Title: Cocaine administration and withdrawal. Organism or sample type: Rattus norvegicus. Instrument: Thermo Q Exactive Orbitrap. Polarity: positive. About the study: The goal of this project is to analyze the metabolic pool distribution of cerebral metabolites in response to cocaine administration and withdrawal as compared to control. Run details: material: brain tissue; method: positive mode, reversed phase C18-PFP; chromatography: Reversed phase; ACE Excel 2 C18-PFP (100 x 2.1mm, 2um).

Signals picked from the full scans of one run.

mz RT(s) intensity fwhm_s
154.6 31 1.1e5 3
129.2 31 4.2e4 4
194.8 33 9.5e4 3
304.7 33 7.9e4 4
308.2 33 7.1e4 4
161.1 33 4.8e4 6
483.0 33 4.8e4 4
154.0 33 4.1e4 7
178.1 33 3.6e4 2
120.2 33 1.2e5 4
416.3 33 6.5e4 4
402.5 33 5.9e4 5
305.7 33 5.4e4 4
515.4 33 4.9e4 2
348.5 33 4.2e4 3
286.9 33 4.1e4 4
429.9 33 4.0e4 3
488.1 33 3.8e4 3
424.1 33 3.4e4 3
332.0 33 3.4e4 4
556.8 33 3.3e4 6
544.4 33 3.2e4 3
558.0 33 3.2e4 2
500.9 33 3.1e4 3
204.2 33 3.1e4 6
474.8 33 3.0e4 3
304.0 33 6.3e4 3
528.4 33 3.7e4 3
447.0 33 3.3e4 2
246.9 34 1.4e5 4
134.1 34 9.3e4 4
400.4 34 8.9e4 3
401.6 34 7.6e4 3
236.9 34 6.3e4 3
248.0 34 6.2e4 4
415.7 34 5.0e4 4
318.3 34 4.2e4 3
626.8 34 3.8e4 3
347.8 34 3.7e4 3
472.3 34 3.4e4 4
